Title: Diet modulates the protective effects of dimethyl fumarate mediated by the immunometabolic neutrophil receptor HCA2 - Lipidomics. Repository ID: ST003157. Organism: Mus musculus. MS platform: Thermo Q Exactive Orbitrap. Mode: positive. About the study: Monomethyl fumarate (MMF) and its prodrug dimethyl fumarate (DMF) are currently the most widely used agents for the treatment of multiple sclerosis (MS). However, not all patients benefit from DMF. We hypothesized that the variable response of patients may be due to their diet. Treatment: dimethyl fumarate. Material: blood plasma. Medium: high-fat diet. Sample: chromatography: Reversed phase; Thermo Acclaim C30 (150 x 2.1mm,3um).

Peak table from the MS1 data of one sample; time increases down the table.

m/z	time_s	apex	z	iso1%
891.7039	1159	7.8e5	-	-
735.5671	1159	6.3e5	-	-
885.6926	1159	5.1e5	1	61
1850.4400	1161	4.9e6	1	111
880.7369	1164	1.9e6	1	43
1015.8105	1164	1.8e6	1	48
830.7218	1164	1.7e6	1	57
1846.4850	1164	1.5e6	-	-
956.7650	1164	1.4e6	1	67
890.7797	1164	1.3e6	-	-
1014.8070	1164	1.2e6	-	-
970.8339	1164	9.4e5	-	-
1769.4552	1164	9.1e5	1	106
1143.6566	1164	8.8e5	-	-
826.6981	1164	5.9e5	-	-
1744.4421	1164	5.3e5	-	-
543.4385	1164	4.3e5	-	-
985.7923	1166	9.9e6	-	-
647.5012	1166	7.7e6	1	46
999.7367	1166	7.6e6	1	66
1017.7104	1166	7.1e6	1	72
597.4859	1166	4.4e6	1	47
1153.6833	1166	3.4e6	1	74
946.6940	1166	2.6e6	-	-
1221.6682	1166	1.8e6	1	77
1927.4720	1166	1.7e6	-	-
1034.7008	1166	1.6e6	1	67
1007.6817	1166	1.2e6	1	85
914.7729	1166	9.5e5	-	-
1085.6950	1166	8.6e5	-	-
1167.6997	1166	8.4e5	-	-
969.8300	1166	7.3e5	-	-
975.8067	1166	5.9e5	-	-
1821.4846	1169	4.1e6	1	107
907.7555	1169	2.0e6	-	-
1795.4685	1169	1.4e6	1	140
1289.6598	1169	1.3e6	1	78
811.6027	1169	4.9e5	-	-
771.6450	1172	1.1e7	1	48
1826.4395	1172	1.1e7	1	119
1699.3826	1172	4.2e6	-	-
549.4864	1172	4.1e6	-	-
1800.4232	1172	4.0e6	1	134
467.4078	1172	2.7e6	-	-
889.6672	1172	1.8e6	1	50
740.6744	1175	1.2e7	1	51
915.6817	1175	6.7e6	1	58
745.6299	1175	5.2e6	-	-
1750.4061	1175	4.5e6	1	111
878.7293	1175	4.0e6	-	-
369.3501	1175	3.3e6	-	-
1649.3668	1175	3.1e6	-	-
493.4235	1175	2.9e6	-	-
936.7755	1175	2.8e6	1	57
1674.3761	1177	3.4e6	1	105
1848.5053	1177	3.3e6	-	-
1797.4862	1177	3.3e6	1	132
1853.4608	1177	3.0e6	-	-
964.7961	1177	2.5e6	1	30
1670.4269	1177	2.0e6	-	-
1847.4979	1177	1.5e6	-	-
937.7238	1177	1.2e6	-	-
833.7343	1177	1.1e6	-	-
1879.4758	1180	1.2e7	1	58
1624.3639	1180	1.2e7	1	120
1700.3933	1180	1.2e7	1	106
1828.4525	1180	1.1e7	1	130
1721.4544	1180	1.0e7	1	117
1598.3485	1180	9.8e6	1	132
801.6953	1180	8.9e6	1	52
1823.5014	1180	8.0e6	1	125
1619.4087	1180	7.3e6	1	82
1875.5249	1180	7.2e6	-	-
1776.4239	1180	7.1e6	1	136
649.5179	1180	6.0e6	1	54
991.7117	1180	5.4e6	1	70
958.7837	1180	5.2e6	1	71
1695.4422	1180	5.2e6	1	111
962.7909	1180	5.0e6	-	-
961.7951	1180	4.4e6	-	-
839.6505	1180	4.1e6	1	44
1771.4723	1180	4.0e6	1	128
906.7531	1180	3.9e6	-	-
971.6829	1180	3.7e6	-	-
1012.8058	1180	3.5e6	1	62
1928.4888	1180	3.2e6	1	90
1572.3340	1180	2.1e6	1	114
891.6647	1180	1.6e6	-	-
1745.4538	1180	1.4e6	1	107
706.6122	1180	1.0e6	1	58
991.8115	1180	7.2e5	-	-
1020.7986	1182	1.0e7	1	68
941.6971	1182	7.3e6	1	66
673.5171	1182	2.5e6	-	-
1043.7250	1182	1.6e6	1	88
1011.8097	1182	1.5e6	-	-
1130.6879	1182	1.3e6	-	-
813.6358	1182	1.2e6	-	-
1025.7538	1182	9.1e5	1	98
1752.4230	1185	1.2e7	1	107
827.7115	1185	1.2e7	1	55
1650.3805	1185	1.0e7	1	91
1676.3943	1185	1.0e7	1	118
1747.4699	1185	5.0e6	1	134
1671.4391	1185	4.5e6	1	118
1645.4267	1185	3.4e6	1	97
856.7372	1185	3.2e6	1	51
866.6715	1185	1.9e6	-	-
545.4548	1185	1.7e6	-	-
256.2987	1185	5.7e5	-	-
853.7269	1188	1.1e7	1	62
1773.4832	1188	6.2e6	1	115
891.6818	1188	4.6e6	1	62
912.7776	1188	2.4e6	1	64
871.6686	1188	2.3e6	-	-
886.7628	1188	2.2e6	-	-
621.4868	1188	1.2e6	-	-
1905.4916	1188	1.0e6	-	-
1724.4754	1191	8.5e6	1	79
938.7920	1193	1.2e7	-	-
917.6962	1193	1.0e7	1	63
937.7938	1193	9.9e6	-	-
969.7140	1193	7.5e6	1	46
1001.7532	1193	7.3e6	1	73
897.6539	1193	3.1e6	-	-
914.7768	1193	2.8e6	1	51
1105.6830	1193	2.7e6	1	80
780.7074	1193	2.5e6	1	61
571.4706	1193	2.4e6	-	-
940.7930	1193	2.3e6	1	43
1173.6737	1193	1.8e6	-	-
888.7672	1193	1.7e6	-	-
984.7960	1193	1.6e6	-	-
617.5128	1193	9.5e5	-	-
675.5313	1193	9.0e5	-	-
913.7217	1196	2.7e6	1	43
887.7112	1196	1.2e6	-	-
930.7565	1199	1.2e7	-	-
1019.7281	1199	4.7e6	1	71
1906.5034	1199	3.3e6	1	103
1901.5537	1199	2.2e6	1	159
1804.4546	1201	1.1e7	1	132
597.4867	1201	1.0e7	1	36
1799.5034	1201	9.6e6	1	115
967.7136	1201	9.1e6	1	65
832.7370	1201	8.9e6	1	55
988.8077	1201	8.0e6	1	62
647.5022	1201	6.4e6	1	50
987.8118	1201	6.1e6	-	-
806.7220	1201	6.0e6	1	57
1854.4633	1201	4.0e6	1	152
1849.5187	1201	3.7e6	1	139
1155.6998	1201	1.8e6	-	-
738.6025	1201	1.5e6	-	-
837.6953	1201	1.4e6	-	-
535.4711	1201	5.4e5	-	-
1794.4678	1204	1.2e6	-	-
1792.4526	1204	9.6e5	-	-
863.7090	1207	8.0e6	-	-
889.7252	1207	6.7e6	-	-
1075.9133	1207	4.0e6	1	61
561.4868	1207	2.5e6	-	-
1049.8353	1207	1.7e6	-	-
587.5028	1207	1.6e6	-	-
1909.5231	1209	2.5e6	-	-
1904.5667	1209	1.9e6	-	-
1014.8243	1209	1.7e6	-	-
339.2886	1209	6.4e5	-	-
1704.4244	1212	1.2e7	1	107
896.6786	1212	1.1e7	-	-
943.7132	1212	8.6e6	1	61
1883.5053	1212	8.1e6	1	83
964.8089	1212	7.6e6	1	56
1858.4976	1212	7.2e6	1	77
1853.5436	1212	7.1e6	1	74
1878.5506	1212	7.1e6	1	75
963.8101	1212	5.8e6	-	-
995.7286	1212	5.8e6	1	48
897.6991	1212	5.1e6	-	-
1049.8969	1212	2.5e6	1	84
994.7321	1212	1.7e6	-	-
960.7988	1215	5.4e6	1	74
957.7820	1215	1.9e6	-	-
677.5500	1215	1.4e6	-	-
1649.4570	1218	9.2e6	1	113
829.7272	1218	8.6e6	-	-
837.7342	1220	2.5e6	-	-
989.8280	1220	1.6e6	-	-
649.5184	1223	8.2e6	-	-
941.8133	1223	5.4e6	-	-
337.2728	1223	1.2e6	-	-
1835.5098	1226	1.1e7	-	-
914.7948	1226	6.8e6	1	52
872.8848	1226	6.6e6	-	-
1855.5676	1226	5.4e6	1	90
971.7295	1226	4.0e6	-	-
919.7150	1228	4.5e6	1	70
1860.5143	1228	4.3e6	1	99
893.6990	1228	3.9e6	1	65
945.7163	1228	3.2e6	-	-
